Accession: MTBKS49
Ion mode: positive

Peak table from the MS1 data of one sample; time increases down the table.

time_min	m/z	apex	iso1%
6.81	186.971	8.8e1	-
6.81	158.001	2.7e1	-
6.81	112.517	2.5e1	-
6.82	140.992	9.7e1	-
6.82	114.960	4.6e1	-
6.83	297.082	3.1e1	-
6.84	153.960	2.4e1	-
6.85	186.976	9.0e1	-
6.86	178.989	5.2e1	-
6.86	142.990	5.0e1	-
6.87	176.955	2.4e1	-
6.88	156.990	2.7e1	-
6.91	119.961	2.5e1	-
6.91	267.897	2.4e1	-
6.93	135.926	2.4e1	-
6.93	147.936	8.1e1	-
6.95	133.975	5.7e1	-
6.95	119.959	3.5e1	-
6.95	112.957	2.3e1	-
6.97	188.199	2.4e1	-
6.98	100.958	3.9e1	-
6.99	147.932	1.0e2	-
6.99	140.994	8.3e1	-
6.99	313.897	2.4e1	-
7.01	137.964	8.4e1	-
7.01	109.967	2.3e1	-
7.03	114.959	4.0e1	-
7.03	184.923	2.3e1	-
7.04	156.986	2.8e1	-
7.04	128.952	2.9e1	-
7.05	186.973	9.0e1	-
7.05	185.924	2.5e1	-
7.05	135.929	2.4e1	-
7.06	156.992	3.2e1	-
7.07	124.961	2.9e1	-
7.07	108.513	2.3e1	-
7.08	108.907	2.7e1	-
7.09	127.967	2.4e1	-
7.10	174.958	2.8e1	-
7.11	130.967	3.0e1	-
7.13	267.890	2.4e1	-
7.14	135.970	2.6e1	-
7.15	141.987	3.3e1	-
7.15	108.963	3.1e1	-
7.15	142.993	4.0e1	-
7.16	141.957	5.9e1	-
7.17	600.289	4.5e1	-
7.19	147.931	7.6e1	-
7.20	114.961	3.8e1	-
7.20	177.053	5.7e1	-
7.21	114.957	4.8e1	-
7.21	174.958	3.0e1	-
7.22	209.117	4.1e1	-
7.22	297.079	3.3e1	-
7.22	135.079	3.3e1	-
7.22	112.519	3.0e1	-
7.22	126.963	2.7e1	-
7.24	186.976	9.3e1	-
7.24	149.024	4.5e1	-
7.25	140.991	9.0e1	-
7.25	142.990	4.0e1	-
7.25	124.960	2.5e1	-
7.26	102.093	2.9e1	-
7.27	111.520	3.6e1	-
7.28	106.906	3.1e1	-
7.28	119.957	2.8e1	-
7.28	130.969	2.5e1	-
7.29	187.926	3.0e1	-
7.31	141.959	7.4e1	-
7.31	154.966	7.5e1	-
7.31	135.968	2.9e1	-
7.35	186.974	8.3e1	-
7.35	126.969	2.7e1	-
7.35	174.959	2.4e1	-
7.36	178.991	5.9e1	-
7.36	187.923	3.6e1	-
7.37	140.991	9.6e1	-
7.40	108.906	2.4e1	-
7.41	135.971	2.7e1	-
7.42	141.957	6.3e1	-
7.42	128.954	3.2e1	-
7.42	158.002	2.4e1	-
7.42	149.931	8.0e1	-
7.43	100.957	3.4e1	-
7.43	130.967	2.4e1	-
7.46	119.959	3.0e1	-
7.47	142.988	4.5e1	-
7.48	277.237	9.3e1	25
7.48	221.174	8.4e1	-
7.48	141.982	4.0e1	-
7.52	185.922	2.5e1	-
7.53	133.975	6.3e1	-
7.53	286.958	4.4e1	-
7.53	187.925	3.2e1	-
7.53	126.967	3.0e1	-
7.53	112.518	2.3e1	-
7.54	140.994	8.3e1	-
7.54	135.926	2.4e1	-
7.54	113.014	2.3e1	-
7.55	174.953	2.8e1	-
